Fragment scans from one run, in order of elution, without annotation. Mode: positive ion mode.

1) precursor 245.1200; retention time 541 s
-----
135.1538 -- 183
149.1440 -- 333
149.9980 -- 44
151.1550 -- 66
173.2188 -- 192
175.2248 -- 396
187.1983 -- 480
188.2384 -- 93
189.1924 -- 377
190.0937 -- 50
199.2483 -- 201
203.2498 -- 797
218.1069 -- 42
227.2267 -- 1000
228.1381 -- 133
-----

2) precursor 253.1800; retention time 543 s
-----
113.1464 -- 90
133.1597 -- 77
137.1541 -- 187
138.1658 -- 423
139.1758 -- 295
153.1172 -- 348
179.2124 -- 129
189.2448 -- 69
195.1828 -- 1000
197.2515 -- 480
211.1976 -- 130
236.2903 -- 462
-----

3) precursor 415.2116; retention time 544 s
-----
119.0979 -- 1000
120.0957 -- 333
127.1152 -- 77
133.1429 -- 59
277.2838 -- 54
278.2484 -- 53
295.2328 -- 220
296.2813 -- 164
353.4080 -- 119
371.4171 -- 103
397.4510 -- 82
398.4093 -- 126
399.4521 -- 53
-----

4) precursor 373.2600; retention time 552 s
-----
241.2112 -- 68
255.1916 -- 90
273.2895 -- 123
285.3102 -- 62
289.2959 -- 73
299.3587 -- 118
303.1561 -- 62
310.3479 -- 118
312.6681 -- 61
313.2978 -- 152
317.3616 -- 261
327.3125 -- 169
341.1527 -- 64
345.4248 -- 112
355.3995 -- 925
356.2827 -- 1000
357.2179 -- 95
364.9801 -- 61
-----

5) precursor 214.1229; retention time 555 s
-----
111.1492 -- 163
115.0806 -- 77
130.0559 -- 164
142.8477 -- 57
144.1429 -- 55
158.0409 -- 637
168.1665 -- 141
168.8281 -- 59
170.0701 -- 161
171.1983 -- 141
197.2252 -- 1000
199.8159 -- 89
-----

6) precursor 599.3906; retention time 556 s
-----
138.0927 -- 224
153.1994 -- 55
184.1790 -- 74
210.2202 -- 854
216.1477 -- 692
224.2103 -- 87
298.2737 -- 875
302.2391 -- 332
385.3441 -- 780
416.3456 -- 487
424.4893 -- 62
467.4597 -- 1000
525.4366 -- 54
538.4855 -- 65
539.4346 -- 80
541.5231 -- 70
567.4954 -- 81
581.4847 -- 164
-----

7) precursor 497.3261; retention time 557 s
-----
140.1427 -- 65
365.2663 -- 54
384.2708 -- 94
410.2202 -- 1000
-----

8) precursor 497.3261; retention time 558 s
-----
365.4207 -- 52
384.3800 -- 206
385.4420 -- 70
395.4747 -- 51
409.4922 -- 82
410.3820 -- 1000
423.4367 -- 71
433.4482 -- 62
437.4173 -- 203
439.3665 -- 258
440.3388 -- 66
451.4858 -- 88
452.4890 -- 186
453.4167 -- 55
461.5373 -- 58
465.5157 -- 112
479.4515 -- 494
480.5127 -- 250
-----

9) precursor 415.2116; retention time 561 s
-----
119.0959 -- 1000
127.0811 -- 65
133.0644 -- 47
277.1967 -- 50
279.1984 -- 42
295.1985 -- 317
397.3500 -- 91
-----

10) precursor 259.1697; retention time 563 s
-----
93.0733 -- 120
135.0900 -- 136
137.1344 -- 941
149.0978 -- 333
163.2139 -- 69
165.1856 -- 147
175.1266 -- 59
185.2080 -- 111
187.0477 -- 73
189.1182 -- 138
199.2505 -- 77
201.1855 -- 268
203.2168 -- 432
215.1917 -- 985
215.9835 -- 69
217.1956 -- 1000
231.2476 -- 202
241.2740 -- 768
-----

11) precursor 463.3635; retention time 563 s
-----
251.1725 -- 72
350.3468 -- 43
375.6647 -- 58
376.3584 -- 581
387.2817 -- 104
390.4586 -- 205
400.3230 -- 50
403.3961 -- 77
405.4533 -- 271
417.4601 -- 170
418.4022 -- 726
419.4641 -- 63
427.4638 -- 45
431.3480 -- 80
444.8197 -- 110
445.4517 -- 511
446.2819 -- 1000
463.3633 -- 430
-----

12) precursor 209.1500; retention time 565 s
-----
111.0733 -- 69
113.1470 -- 61
123.1329 -- 485
125.1558 -- 50
135.0734 -- 229
149.1973 -- 300
151.1988 -- 169
153.0461 -- 1000
166.0529 -- 44
167.2119 -- 453
-----

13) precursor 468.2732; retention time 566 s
-----
335.2789 -- 128
384.4229 -- 155
393.4354 -- 134
394.3473 -- 150
405.3345 -- 292
407.3973 -- 207
408.3350 -- 140
409.3315 -- 179
410.3786 -- 481
411.4175 -- 99
421.4254 -- 147
422.3736 -- 243
423.4338 -- 697
432.5048 -- 99
433.4953 -- 125
449.4458 -- 576
450.4156 -- 1000
451.3999 -- 357
-----

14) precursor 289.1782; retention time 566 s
-----
109.1012 -- 48
121.1012 -- 47
125.0962 -- 46
135.0804 -- 77
137.0960 -- 50
149.0596 -- 457
171.1125 -- 52
177.1274 -- 51
187.1115 -- 61
189.0908 -- 51
229.1583 -- 63
231.1378 -- 50
243.1378 -- 45
243.1740 -- 98
271.1328 -- 120
271.1688 -- 132
271.2045 -- 58
289.1767 -- 1000
-----

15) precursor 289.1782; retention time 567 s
-----
149.0741 -- 147
151.1748 -- 48
167.1332 -- 75
177.1760 -- 46
203.1766 -- 51
229.2293 -- 131
233.2020 -- 98
243.2914 -- 121
245.3019 -- 60
247.2500 -- 91
253.2433 -- 42
261.2652 -- 151
270.3366 -- 102
271.2878 -- 1000
272.2679 -- 76
-----

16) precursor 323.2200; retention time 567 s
-----
137.1662 -- 127
165.2125 -- 130
181.2353 -- 153
191.1249 -- 145
221.2635 -- 625
225.2845 -- 135
233.2281 -- 135
237.2108 -- 182
249.2372 -- 283
263.3175 -- 352
264.2867 -- 155
266.2644 -- 198
267.2687 -- 339
277.2273 -- 415
278.1299 -- 121
287.3378 -- 496
306.3515 -- 1000
307.3200 -- 170
-----

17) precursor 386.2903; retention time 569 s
-----
207.2111 -- 105
255.2046 -- 463
323.2626 -- 1000
341.2394 -- 423
368.4005 -- 143
369.3391 -- 105
-----

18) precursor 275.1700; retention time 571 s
-----
107.0857 -- 83
111.0443 -- 72
125.0963 -- 281
135.0806 -- 129
149.0599 -- 539
153.0912 -- 1000
163.1120 -- 52
191.1070 -- 46
213.1273 -- 54
215.1431 -- 108
217.1223 -- 50
219.1010 -- 195
229.1590 -- 164
233.1538 -- 82
239.1431 -- 48
247.1697 -- 54
257.1535 -- 317
257.1898 -- 59
-----

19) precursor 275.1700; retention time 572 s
-----
149.0944 -- 128
153.1676 -- 1000
201.2063 -- 45
203.1333 -- 42
215.2261 -- 73
217.2378 -- 68
219.2034 -- 150
229.2625 -- 141
231.2746 -- 76
233.2197 -- 74
247.2624 -- 132
257.2847 -- 645
-----

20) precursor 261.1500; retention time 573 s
-----
139.0826 -- 169
149.1050 -- 83
185.2350 -- 84
189.2320 -- 53
197.2233 -- 60
198.2264 -- 61
201.1924 -- 87
203.2288 -- 187
205.1684 -- 94
215.1533 -- 231
217.2484 -- 111
219.2245 -- 69
233.2240 -- 188
243.2658 -- 1000
-----

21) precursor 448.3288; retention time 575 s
-----
125.1530 -- 56
254.3217 -- 71
290.3151 -- 57
346.3358 -- 81
371.3973 -- 59
385.3858 -- 209
388.4061 -- 58
391.3250 -- 255
392.2834 -- 1000
403.4566 -- 658
404.2795 -- 56
412.4784 -- 98
413.3965 -- 84
416.4658 -- 108
429.8084 -- 142
430.4679 -- 934
431.4700 -- 280
432.2492 -- 341
-----

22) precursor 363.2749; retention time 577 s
-----
163.1421 -- 91
209.2014 -- 1000
247.1740 -- 137
261.2220 -- 64
289.2630 -- 126
291.3076 -- 465
293.2527 -- 90
303.3013 -- 716
304.2646 -- 60
305.3635 -- 145
306.3575 -- 59
307.2986 -- 123
317.3857 -- 96
327.3611 -- 91
331.3610 -- 60
345.3273 -- 752
346.4271 -- 155
348.3961 -- 225
-----

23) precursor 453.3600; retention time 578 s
-----
138.1276 -- 47
140.1070 -- 77
217.1545 -- 69
393.2747 -- 1000
408.2978 -- 119
-----

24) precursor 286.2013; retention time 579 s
-----
258.3133 -- 51
269.2945 -- 1000
-----

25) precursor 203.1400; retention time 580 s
-----
105.0865 -- 173
119.1249 -- 165
133.1335 -- 536
143.1629 -- 609
145.0632 -- 155
147.1865 -- 808
147.8932 -- 103
161.1566 -- 1000
162.1615 -- 95
174.1765 -- 70
176.1413 -- 47
-----

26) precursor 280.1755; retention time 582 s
-----
89.1024 -- 398
145.0969 -- 1000
145.8534 -- 56
151.1809 -- 302
195.1359 -- 42
206.1233 -- 158
207.1541 -- 295
208.1834 -- 41
223.2762 -- 86
233.2465 -- 107
234.2820 -- 129
263.2856 -- 853
-----

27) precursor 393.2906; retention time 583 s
-----
140.1418 -- 338
374.3650 -- 139
375.3640 -- 279
376.3712 -- 1000
-----

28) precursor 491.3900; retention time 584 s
-----
102.1047 -- 464
115.9845 -- 163
376.4398 -- 859
379.4218 -- 220
390.3913 -- 743
391.3914 -- 298
392.3893 -- 322
404.4641 -- 398
405.4541 -- 207
415.4530 -- 189
416.4066 -- 250
428.5053 -- 189
431.3636 -- 264
433.4078 -- 524
446.4619 -- 381
459.3476 -- 292
473.4081 -- 1000
474.4852 -- 435
-----

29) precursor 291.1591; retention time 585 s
-----
131.0749 -- 164
141.1731 -- 174
149.1203 -- 652
192.2440 -- 85
195.2285 -- 172
210.1570 -- 84
216.2473 -- 142
218.2071 -- 392
263.2326 -- 250
275.3129 -- 1000
-----

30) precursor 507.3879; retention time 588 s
-----
140.1069 -- 98
240.1566 -- 95
241.1405 -- 531
323.2178 -- 41
353.2652 -- 291
394.2798 -- 114
395.2623 -- 1000
507.3876 -- 700
-----

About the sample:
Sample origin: Homo sapiens
Acquired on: LTQ Orbitrap Velos
Preparation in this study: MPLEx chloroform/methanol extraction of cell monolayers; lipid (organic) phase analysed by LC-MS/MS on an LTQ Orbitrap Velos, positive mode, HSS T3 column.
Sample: treatment: mock infection; time: 12 h; method: lipidomics LC-MS/MS positive mode, HSS T3 column, LTQ Orbitrap Velos; material: primary human airway epithelial cells
Study: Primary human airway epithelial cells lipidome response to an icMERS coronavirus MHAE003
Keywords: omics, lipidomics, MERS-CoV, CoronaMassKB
